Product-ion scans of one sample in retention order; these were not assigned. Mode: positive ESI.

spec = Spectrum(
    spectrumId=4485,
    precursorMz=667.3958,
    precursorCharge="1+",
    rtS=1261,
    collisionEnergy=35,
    mz_array=np.array([607.273,649.325]),
    intensity_array=np.array([100,6])
)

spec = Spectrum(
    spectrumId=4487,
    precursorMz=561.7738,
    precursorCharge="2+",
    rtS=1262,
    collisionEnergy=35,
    mz_array=np.array([213.176,255.182,273.075,315.173,396.523,399.358,412.447,417.002,463.665,486.555,495.186,496.778,501.398,526.157,533.576,543.339,544.465,617.426]),
    intensity_array=np.array([21,29,27,24,22,100,12,13,20,28,34,23,18,19,24,39,54,15])
)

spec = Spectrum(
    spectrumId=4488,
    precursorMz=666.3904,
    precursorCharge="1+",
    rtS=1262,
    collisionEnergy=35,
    mz_array=np.array([606.306,648.340]),
    intensity_array=np.array([100,7])
)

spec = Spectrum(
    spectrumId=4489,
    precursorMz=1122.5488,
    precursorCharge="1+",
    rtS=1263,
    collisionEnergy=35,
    mz_array=np.array([426.350,444.273,504.302,606.328,930.439,990.372,1062.410,1104.422]),
    intensity_array=np.array([5,28,8,13,10,7,100,17])
)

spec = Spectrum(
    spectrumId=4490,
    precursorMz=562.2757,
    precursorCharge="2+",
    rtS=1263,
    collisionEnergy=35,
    mz_array=np.array([209.985,215.315,345.047,400.381,427.359,430.762,440.749,462.628,512.511,515.971,533.356,539.752,540.376,544.216,551.009,690.892,745.324,994.321]),
    intensity_array=np.array([12,11,8,79,9,10,10,10,22,14,100,8,21,27,15,11,12,14])
)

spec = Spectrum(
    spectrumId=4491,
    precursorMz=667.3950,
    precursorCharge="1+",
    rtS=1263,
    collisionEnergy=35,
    mz_array=np.array([607.255,649.429]),
    intensity_array=np.array([100,6])
)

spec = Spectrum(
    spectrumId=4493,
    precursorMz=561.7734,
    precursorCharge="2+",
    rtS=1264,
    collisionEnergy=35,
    mz_array=np.array([255.190,282.369,368.184,371.528,398.874,399.584,400.287,405.434,464.523,471.842,495.523,515.368,526.389,533.450,543.579,544.441,552.457,798.944]),
    intensity_array=np.array([43,34,29,54,78,69,31,59,41,44,35,39,47,35,100,30,91,29])
)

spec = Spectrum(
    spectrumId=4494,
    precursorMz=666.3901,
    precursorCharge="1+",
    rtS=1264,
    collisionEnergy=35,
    mz_array=np.array([606.357,648.386]),
    intensity_array=np.array([100,7])
)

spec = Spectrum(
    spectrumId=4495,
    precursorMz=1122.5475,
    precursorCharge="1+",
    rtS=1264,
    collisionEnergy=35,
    mz_array=np.array([444.410,504.348,606.277,930.399,990.541,1062.382,1104.393]),
    intensity_array=np.array([28,6,12,10,5,100,19])
)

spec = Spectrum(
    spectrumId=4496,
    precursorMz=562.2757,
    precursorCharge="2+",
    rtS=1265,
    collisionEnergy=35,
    mz_array=np.array([382.146,400.367,442.993,472.244,474.737,475.724,496.742,497.412,531.323,533.389,544.004,544.618,552.736,620.262,685.827,691.410,856.473,857.468]),
    intensity_array=np.array([14,35,17,12,96,14,14,15,11,100,19,11,11,21,11,18,13,12])
)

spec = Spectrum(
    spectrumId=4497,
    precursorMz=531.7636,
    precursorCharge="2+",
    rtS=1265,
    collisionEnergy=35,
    mz_array=np.array([286.969,298.566,337.182,351.191,370.020,375.209,376.392,429.327,445.188,457.899,482.738,485.007,489.464,495.120,499.065,502.587,513.409,550.772]),
    intensity_array=np.array([22,20,17,16,25,20,16,16,17,19,26,100,25,20,19,23,46,33])
)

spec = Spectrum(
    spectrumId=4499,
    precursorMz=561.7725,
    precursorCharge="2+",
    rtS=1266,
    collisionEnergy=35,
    mz_array=np.array([187.122,259.074,273.167,381.485,398.419,399.271,400.331,432.348,465.639,471.332,502.439,503.620,533.286,543.079,544.562,550.735,553.486,619.824]),
    intensity_array=np.array([19,19,29,46,29,100,38,19,29,29,18,17,28,80,56,17,20,38])
)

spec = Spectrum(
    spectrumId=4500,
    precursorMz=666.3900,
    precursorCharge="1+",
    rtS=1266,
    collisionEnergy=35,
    mz_array=np.array([577.304,606.308,648.315]),
    intensity_array=np.array([4,100,6])
)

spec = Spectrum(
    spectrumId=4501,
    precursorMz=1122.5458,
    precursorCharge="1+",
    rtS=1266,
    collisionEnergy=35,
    mz_array=np.array([444.281,504.350,606.390,930.417,990.257,1062.440,1104.418]),
    intensity_array=np.array([30,7,15,9,6,100,18])
)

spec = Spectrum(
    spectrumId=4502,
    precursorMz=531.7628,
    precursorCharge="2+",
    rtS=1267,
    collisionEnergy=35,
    mz_array=np.array([211.046,223.228,257.152,293.218,368.057,399.296,410.403,466.673,482.148,485.236,486.224,495.047,504.195,512.773,513.388,514.226,515.078,522.547]),
    intensity_array=np.array([16,18,16,27,23,20,16,15,19,31,24,16,17,19,100,21,19,27])
)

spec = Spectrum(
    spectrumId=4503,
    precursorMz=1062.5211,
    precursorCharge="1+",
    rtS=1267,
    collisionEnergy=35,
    mz_array=np.array([426.337,444.351,606.437,768.417,900.403,930.506,1030.422]),
    intensity_array=np.array([22,100,34,4,8,42,10])
)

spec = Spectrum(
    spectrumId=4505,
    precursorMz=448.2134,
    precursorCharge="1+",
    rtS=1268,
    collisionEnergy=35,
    mz_array=np.array([145.188,162.052,173.191,302.153,319.164,373.183]),
    intensity_array=np.array([5,8,13,36,100,16])
)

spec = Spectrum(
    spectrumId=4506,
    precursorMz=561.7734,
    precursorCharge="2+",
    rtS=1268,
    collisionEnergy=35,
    mz_array=np.array([255.125,273.401,315.165,349.411,363.383,381.245,398.146,399.373,400.636,432.319,474.307,475.232,500.951,511.957,515.074,516.221,530.359,543.566]),
    intensity_array=np.array([23,25,13,16,26,53,14,100,13,14,61,35,17,14,28,13,13,76])
)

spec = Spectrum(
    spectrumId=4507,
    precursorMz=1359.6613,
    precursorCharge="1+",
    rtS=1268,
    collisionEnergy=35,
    mz_array=np.array([570.309,695.065,877.603,979.303]),
    intensity_array=np.array([47,43,100,12])
)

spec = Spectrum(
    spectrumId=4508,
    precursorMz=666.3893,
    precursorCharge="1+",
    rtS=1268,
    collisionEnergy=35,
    mz_array=np.array([577.304,606.343,648.325]),
    intensity_array=np.array([4,100,7])
)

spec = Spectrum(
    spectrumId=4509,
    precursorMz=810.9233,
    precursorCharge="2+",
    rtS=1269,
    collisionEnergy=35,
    mz_array=np.array([666.012,679.771,680.486,722.343,722.991,727.814,736.300,736.968,788.100,793.464,801.734,994.475,1065.378,1066.488,1164.560,1165.512,1221.543,1222.584]),
    intensity_array=np.array([20,41,39,12,7,7,100,86,34,15,7,8,14,5,26,15,12,7])
)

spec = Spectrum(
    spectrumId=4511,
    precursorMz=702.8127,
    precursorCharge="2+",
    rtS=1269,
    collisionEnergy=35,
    mz_array=np.array([272.347,378.265,414.177,486.548,526.235,540.403,562.087,581.862,625.249,638.392,666.066,670.068,682.682,684.171,685.351,783.356,788.425,1014.820]),
    intensity_array=np.array([61,45,65,48,51,64,54,55,62,43,52,61,44,100,85,50,88,66])
)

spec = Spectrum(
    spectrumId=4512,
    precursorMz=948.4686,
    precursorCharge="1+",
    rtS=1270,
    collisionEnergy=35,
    mz_array=np.array([888.362,930.355]),
    intensity_array=np.array([100,5])
)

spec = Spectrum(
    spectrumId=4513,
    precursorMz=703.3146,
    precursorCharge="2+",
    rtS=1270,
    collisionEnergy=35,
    mz_array=np.array([247.175,505.487,522.930,541.134,542.433,574.216,613.926,621.826,643.190,656.086,666.982,680.829,685.124,791.433,877.172,963.914,1027.272,1101.601]),
    intensity_array=np.array([23,19,41,47,25,26,33,24,29,39,37,23,100,26,20,20,23,30])
)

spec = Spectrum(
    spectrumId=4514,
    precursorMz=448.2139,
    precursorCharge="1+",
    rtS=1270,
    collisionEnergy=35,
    mz_array=np.array([162.094,173.141,302.035,319.221,373.222,430.179]),
    intensity_array=np.array([9,13,33,100,16,5])
)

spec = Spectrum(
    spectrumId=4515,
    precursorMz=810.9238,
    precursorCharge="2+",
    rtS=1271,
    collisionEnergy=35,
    mz_array=np.array([666.010,680.028,722.584,727.680,736.556,737.418,787.813,788.572,793.196,793.991,994.459,1065.465,1066.446,1164.515,1165.470,1221.506,1222.528]),
    intensity_array=np.array([11,55,16,6,100,13,8,12,6,4,5,7,6,15,10,8,5])
)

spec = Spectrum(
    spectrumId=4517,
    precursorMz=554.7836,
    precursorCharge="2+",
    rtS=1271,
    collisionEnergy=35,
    mz_array=np.array([482.020,490.057,499.546,505.340,510.402,532.498,534.266,536.273,538.299,542.468,548.170,549.119,621.997,633.151,669.306,682.835,683.459,691.254]),
    intensity_array=np.array([20,26,23,20,23,23,45,100,25,57,65,29,20,48,29,19,47,88])
)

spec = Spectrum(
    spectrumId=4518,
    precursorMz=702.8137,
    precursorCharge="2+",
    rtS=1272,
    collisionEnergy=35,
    mz_array=np.array([325.245,328.387,378.353,388.987,429.969,457.911,522.362,531.268,540.141,541.248,658.965,661.810,666.135,684.393,818.777,891.708,906.023,1079.254]),
    intensity_array=np.array([32,18,32,18,17,23,19,27,52,37,31,47,25,100,78,20,20,19])
)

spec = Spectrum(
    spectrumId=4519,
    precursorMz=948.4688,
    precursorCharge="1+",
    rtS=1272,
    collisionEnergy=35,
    mz_array=np.array([888.319,930.386]),
    intensity_array=np.array([100,6])
)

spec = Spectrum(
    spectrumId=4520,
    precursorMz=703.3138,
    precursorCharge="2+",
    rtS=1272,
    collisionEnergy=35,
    mz_array=np.array([291.479,378.934,422.274,493.303,541.375,558.864,593.282,622.796,638.132,641.080,682.642,684.524,685.230,773.396,828.680,906.069,927.428,962.880]),
    intensity_array=np.array([28,25,27,30,100,36,27,62,39,29,45,25,98,26,30,32,27,31])
)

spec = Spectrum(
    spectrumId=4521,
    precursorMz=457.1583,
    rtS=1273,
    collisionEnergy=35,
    mz_array=np.array([271.137,273.276,274.329,295.136,299.254,324.984,335.048,336.358,359.245,364.049,384.144,386.062,402.018,421.377,423.240,439.059,442.730,448.741]),
    intensity_array=np.array([74,38,40,38,27,100,68,71,26,29,28,28,31,44,60,33,53,77])
)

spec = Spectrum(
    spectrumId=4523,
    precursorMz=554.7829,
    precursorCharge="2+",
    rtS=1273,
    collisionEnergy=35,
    mz_array=np.array([426.488,457.659,462.162,467.090,482.098,493.077,497.719,510.330,528.419,536.231,537.120,538.159,548.125,576.575,631.784,677.395,691.503,733.845]),
    intensity_array=np.array([26,31,18,35,27,20,18,36,25,100,35,33,62,24,47,21,52,34])
)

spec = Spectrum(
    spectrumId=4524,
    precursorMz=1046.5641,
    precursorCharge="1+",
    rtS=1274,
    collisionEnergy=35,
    mz_array=np.array([1028.520,1029.554]),
    intensity_array=np.array([100,4])
)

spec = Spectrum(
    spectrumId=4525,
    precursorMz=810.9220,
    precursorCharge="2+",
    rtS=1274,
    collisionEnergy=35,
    mz_array=np.array([665.992,680.096,680.976,722.606,727.772,736.532,737.411,788.069,793.474,1065.440,1066.435,1164.490,1165.599,1221.581,1222.571]),
    intensity_array=np.array([9,44,7,12,7,100,6,20,6,6,4,15,10,8,5])
)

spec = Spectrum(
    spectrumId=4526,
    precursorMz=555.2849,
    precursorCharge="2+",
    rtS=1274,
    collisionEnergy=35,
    mz_array=np.array([394.309,407.202,415.026,439.435,441.731,465.314,467.520,489.836,490.839,499.225,535.066,537.269,538.306,618.228,674.465,692.530,711.820,735.544]),
    intensity_array=np.array([44,16,26,18,19,18,24,24,15,17,60,100,95,16,15,22,20,16])
)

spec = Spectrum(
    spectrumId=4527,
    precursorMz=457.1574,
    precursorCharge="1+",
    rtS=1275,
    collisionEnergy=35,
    mz_array=np.array([147.160,160.965,179.165,257.288,265.290,290.191,295.031,308.063,324.913,371.104,379.115,392.265,397.401,411.156,427.041,438.666,439.441,440.380]),
    intensity_array=np.array([23,32,19,25,12,15,69,24,16,33,15,17,100,22,29,43,39,16])
)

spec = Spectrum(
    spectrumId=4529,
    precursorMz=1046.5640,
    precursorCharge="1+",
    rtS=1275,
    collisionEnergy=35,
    mz_array=np.array([1028.493]),
    intensity_array=np.array([100])
)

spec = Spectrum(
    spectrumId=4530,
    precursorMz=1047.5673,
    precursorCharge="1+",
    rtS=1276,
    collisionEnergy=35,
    mz_array=np.array([1029.490]),
    intensity_array=np.array([100])
)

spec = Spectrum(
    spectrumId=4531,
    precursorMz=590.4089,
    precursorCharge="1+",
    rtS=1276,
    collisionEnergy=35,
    mz_array=np.array([255.280,572.423,573.501]),
    intensity_array=np.array([13,100,6])
)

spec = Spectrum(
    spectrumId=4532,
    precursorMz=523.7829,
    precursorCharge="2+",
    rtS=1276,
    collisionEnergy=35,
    mz_array=np.array([255.082,263.105,277.330,344.439,361.245,373.508,374.451,375.377,376.290,393.329,394.305,431.957,449.980,463.484,471.548,487.102,505.168,506.189]),
    intensity_array=np.array([9,8,8,7,12,7,20,44,78,38,100,12,60,11,8,20,64,11])
)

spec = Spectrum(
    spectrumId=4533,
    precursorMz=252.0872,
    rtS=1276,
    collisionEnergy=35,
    mz_array=np.array([206.058,233.927]),
    intensity_array=np.array([94,100])
)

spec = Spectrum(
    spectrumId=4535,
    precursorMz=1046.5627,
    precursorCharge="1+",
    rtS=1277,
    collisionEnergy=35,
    mz_array=np.array([1028.522]),
    intensity_array=np.array([100])
)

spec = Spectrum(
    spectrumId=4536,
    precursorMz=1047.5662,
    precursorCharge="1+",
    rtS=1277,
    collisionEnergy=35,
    mz_array=np.array([1029.509]),
    intensity_array=np.array([100])
)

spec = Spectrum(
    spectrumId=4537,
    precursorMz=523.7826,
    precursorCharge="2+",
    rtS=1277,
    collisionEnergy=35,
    mz_array=np.array([293.303,341.166,359.338,361.446,374.192,375.421,376.351,377.124,393.119,394.117,449.579,458.896,469.076,476.849,479.332,487.147,505.231,507.333]),
    intensity_array=np.array([6,5,5,8,12,36,100,6,11,26,15,9,8,5,5,11,57,5])
)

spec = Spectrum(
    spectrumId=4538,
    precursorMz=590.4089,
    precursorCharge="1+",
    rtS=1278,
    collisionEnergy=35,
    mz_array=np.array([255.237,572.400,573.412]),
    intensity_array=np.array([12,100,6])
)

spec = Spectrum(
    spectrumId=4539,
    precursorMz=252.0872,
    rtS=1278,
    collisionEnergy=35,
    mz_array=np.array([206.052,233.982]),
    intensity_array=np.array([99,100])
)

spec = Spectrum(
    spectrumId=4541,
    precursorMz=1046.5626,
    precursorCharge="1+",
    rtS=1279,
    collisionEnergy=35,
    mz_array=np.array([1028.483]),
    intensity_array=np.array([100])
)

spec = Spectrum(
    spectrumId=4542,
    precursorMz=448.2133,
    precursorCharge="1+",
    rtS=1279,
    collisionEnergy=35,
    mz_array=np.array([145.150,162.124,173.171,216.167,302.193,319.140,373.155]),
    intensity_array=np.array([5,9,9,6,23,100,8])
)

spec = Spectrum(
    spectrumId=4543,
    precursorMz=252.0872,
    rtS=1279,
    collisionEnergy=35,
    mz_array=np.array([206.070,233.933]),
    intensity_array=np.array([95,100])
)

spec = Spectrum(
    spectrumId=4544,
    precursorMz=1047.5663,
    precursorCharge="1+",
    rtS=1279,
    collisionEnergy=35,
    mz_array=np.array([1028.888,1029.506]),
    intensity_array=np.array([9,100])
)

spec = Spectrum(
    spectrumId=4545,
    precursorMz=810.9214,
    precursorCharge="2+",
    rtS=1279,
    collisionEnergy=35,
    mz_array=np.array([665.788,666.612,680.067,681.064,722.270,722.991,727.700,736.351,737.033,787.821,788.563,793.313,1065.405,1066.357,1164.522,1165.549,1221.498,1222.630]),
    intensity_array=np.array([11,13,87,8,14,13,7,100,87,14,14,13,13,6,29,18,12,9])
)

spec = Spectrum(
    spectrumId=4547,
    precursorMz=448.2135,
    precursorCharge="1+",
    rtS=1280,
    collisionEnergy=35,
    mz_array=np.array([145.177,162.050,173.192,216.153,302.062,319.147,373.168]),
    intensity_array=np.array([5,9,9,5,29,100,8])
)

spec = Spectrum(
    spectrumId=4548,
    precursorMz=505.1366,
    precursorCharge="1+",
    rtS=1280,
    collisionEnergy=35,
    mz_array=np.array([163.014,412.402,415.224,416.006,430.276,431.349,444.238,445.357,450.843,486.410,487.260]),
    intensity_array=np.array([4,6,11,5,56,29,100,41,5,11,18])
)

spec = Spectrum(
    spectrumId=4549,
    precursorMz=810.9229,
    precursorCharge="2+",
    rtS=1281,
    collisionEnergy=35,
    mz_array=np.array([665.972,679.797,680.496,722.669,727.765,736.579,737.458,788.071,793.078,994.306,1065.455,1066.554,1164.531,1165.524,1221.566]),
    intensity_array=np.array([11,27,31,13,4,100,9,15,10,4,9,5,17,8,8])
)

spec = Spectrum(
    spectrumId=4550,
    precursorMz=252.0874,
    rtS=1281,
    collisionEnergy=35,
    mz_array=np.array([206.040,233.936]),
    intensity_array=np.array([88,100])
)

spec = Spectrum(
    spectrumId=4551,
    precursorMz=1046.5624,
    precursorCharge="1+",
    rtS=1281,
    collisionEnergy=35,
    mz_array=np.array([1028.471]),
    intensity_array=np.array([100])
)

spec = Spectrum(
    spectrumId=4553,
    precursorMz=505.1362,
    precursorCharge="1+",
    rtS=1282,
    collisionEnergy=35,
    mz_array=np.array([253.239,273.290,274.268,412.477,413.386,415.401,416.355,426.464,430.375,431.426,444.320,445.438,458.765,469.109,486.931,487.755,495.728]),
    intensity_array=np.array([5,4,5,17,6,15,6,6,90,22,82,100,7,5,29,5,4])
)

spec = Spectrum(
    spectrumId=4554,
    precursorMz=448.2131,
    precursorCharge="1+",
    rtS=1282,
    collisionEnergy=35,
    mz_array=np.array([145.072,162.008,173.155,216.267,302.041,319.206,373.267]),
    intensity_array=np.array([6,8,7,6,28,100,9])
)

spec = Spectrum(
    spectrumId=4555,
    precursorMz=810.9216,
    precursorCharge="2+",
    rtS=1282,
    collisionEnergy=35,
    mz_array=np.array([666.096,679.846,680.501,722.585,736.526,737.368,787.895,788.642,793.385,1065.397,1066.469,1164.464,1165.514,1221.465,1222.503]),
    intensity_array=np.array([13,27,26,10,100,12,12,10,7,7,5,15,9,7,4])
)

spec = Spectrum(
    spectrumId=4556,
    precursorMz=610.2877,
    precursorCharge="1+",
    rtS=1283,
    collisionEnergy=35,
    mz_array=np.array([195.131,196.080,236.178,237.191,365.210,366.244,368.209,369.249,397.200,398.251,436.228,437.111,448.183,449.171,577.308,578.258,592.315]),
    intensity_array=np.array([15,6,6,5,7,12,5,9,47,100,5,12,50,94,5,34,8])
)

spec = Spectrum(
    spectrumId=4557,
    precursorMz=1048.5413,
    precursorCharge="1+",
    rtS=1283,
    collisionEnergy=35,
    mz_array=np.array([412.467,430.302,574.385,592.515,754.358,886.537,916.417,1029.677,1030.500]),
    intensity_array=np.array([12,12,8,10,6,6,10,30,100])
)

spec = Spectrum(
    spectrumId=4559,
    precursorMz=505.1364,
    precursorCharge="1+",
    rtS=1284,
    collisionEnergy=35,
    mz_array=np.array([412.327,426.191,430.259,431.424,444.369,445.441,487.282]),
    intensity_array=np.array([6,4,43,6,100,55,17])
)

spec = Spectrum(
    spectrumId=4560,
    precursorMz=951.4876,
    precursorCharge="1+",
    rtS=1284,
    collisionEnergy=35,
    mz_array=np.array([317.217,318.093,520.564,573.412,591.291,671.231,708.466,752.109,759.128,771.302,788.168,795.177,846.433,885.292,887.462,891.351,901.467,919.126]),
    intensity_array=np.array([13,8,10,8,8,17,19,20,11,7,9,11,18,30,16,100,8,8])
)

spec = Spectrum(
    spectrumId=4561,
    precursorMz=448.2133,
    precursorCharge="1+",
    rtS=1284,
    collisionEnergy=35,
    mz_array=np.array([145.188,162.095,173.093,216.249,302.130,319.212,373.232,430.243]),
    intensity_array=np.array([4,7,8,6,23,100,9,5])
)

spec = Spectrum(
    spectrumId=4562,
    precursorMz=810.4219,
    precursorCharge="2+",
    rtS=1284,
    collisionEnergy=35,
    mz_array=np.array([665.806,666.502,679.832,680.610,722.389,723.171,727.734,736.288,737.008,788.102,793.474,994.456,1065.458,1066.417,1164.541,1165.532,1221.552,1222.595]),
    intensity_array=np.array([15,18,63,40,12,19,7,100,80,31,17,8,13,8,33,17,12,7])
)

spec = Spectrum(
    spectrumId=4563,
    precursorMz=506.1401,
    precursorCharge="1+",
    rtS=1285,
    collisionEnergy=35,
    mz_array=np.array([359.364,399.473,415.677,424.702,430.958,431.687,432.677,442.269,445.313,446.355,451.689,460.112,461.830,462.816,464.962,475.021,487.724,488.350]),
    intensity_array=np.array([33,20,14,22,19,13,15,8,100,27,21,17,18,11,8,12,17,59])
)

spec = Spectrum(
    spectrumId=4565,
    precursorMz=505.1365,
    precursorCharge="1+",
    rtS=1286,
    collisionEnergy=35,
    mz_array=np.array([261.194,346.278,357.306,412.307,413.879,416.186,430.379,431.404,444.293,445.308,450.944,486.258,487.195]),
    intensity_array=np.array([6,6,9,6,6,11,38,10,100,78,7,8,24])
)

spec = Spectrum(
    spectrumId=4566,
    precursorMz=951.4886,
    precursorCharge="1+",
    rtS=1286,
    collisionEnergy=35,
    mz_array=np.array([396.014,522.674,606.568,615.372,619.137,655.602,657.171,723.322,753.238,816.084,855.319,865.489,889.353,891.427,907.596,916.684,921.407,933.314]),
    intensity_array=np.array([26,19,15,27,12,14,16,50,12,26,14,12,16,100,20,15,15,41])
)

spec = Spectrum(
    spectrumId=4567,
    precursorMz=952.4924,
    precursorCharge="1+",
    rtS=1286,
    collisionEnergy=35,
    mz_array=np.array([650.482,670.429,714.615,721.922,725.764,745.291,754.404,772.111,788.908,795.820,810.110,869.265,870.954,874.222,891.959,892.703,918.967,934.266]),
    intensity_array=np.array([19,23,21,21,19,44,45,23,34,23,26,19,25,36,47,53,100,26])
)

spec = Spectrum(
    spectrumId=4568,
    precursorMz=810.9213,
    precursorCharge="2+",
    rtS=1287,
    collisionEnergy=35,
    mz_array=np.array([666.006,679.784,680.527,722.418,723.170,727.745,736.300,736.986,788.176,793.178,793.811,801.536,994.428,1065.457,1164.495,1165.482,1221.569,1222.495]),
    intensity_array=np.array([23,64,35,18,14,9,97,100,37,10,7,6,6,13,35,19,15,6])
)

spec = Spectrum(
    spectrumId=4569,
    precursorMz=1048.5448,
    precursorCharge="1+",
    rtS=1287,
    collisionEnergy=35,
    mz_array=np.array([412.426,430.336,435.237,574.432,592.390,724.417,754.440,886.254,898.351,915.784,916.585,1029.742,1030.441]),
    intensity_array=np.array([31,35,5,16,25,5,7,18,6,5,19,14,100])
)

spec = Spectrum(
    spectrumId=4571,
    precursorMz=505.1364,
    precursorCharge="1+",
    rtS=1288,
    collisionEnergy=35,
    mz_array=np.array([261.233,271.094,274.330,325.032,357.205,376.820,409.209,412.412,416.058,430.337,431.495,444.424,445.423,447.521,455.004,486.405,487.182,495.342]),
    intensity_array=np.array([5,6,10,4,6,5,6,19,16,100,34,84,84,4,9,21,28,7])
)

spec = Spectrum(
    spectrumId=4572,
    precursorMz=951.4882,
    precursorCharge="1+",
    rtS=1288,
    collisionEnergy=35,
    mz_array=np.array([274.218,366.136,587.405,649.396,679.155,751.579,753.352,768.729,771.839,788.231,789.082,819.642,822.411,845.463,882.386,890.347,891.511,933.570]),
    intensity_array=np.array([20,42,27,44,32,44,39,14,28,17,21,18,18,19,44,50,100,61])
)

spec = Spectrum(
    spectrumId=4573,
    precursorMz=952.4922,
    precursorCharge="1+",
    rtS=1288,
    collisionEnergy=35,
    mz_array=np.array([527.793,534.361,582.504,606.148,667.268,750.485,753.721,770.246,771.200,777.018,831.233,861.391,875.522,892.333,903.751,916.396,929.743,934.144]),
    intensity_array=np.array([27,31,34,25,23,36,51,23,33,31,29,47,56,100,43,37,66,65])
)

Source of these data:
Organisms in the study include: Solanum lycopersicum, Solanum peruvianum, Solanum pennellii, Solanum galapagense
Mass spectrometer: LTQ-FT (Thermo Fisher Scientific)
Sample: organism: Solanum peruvianum; tissue: fruit; cultivar: LA3858
Project: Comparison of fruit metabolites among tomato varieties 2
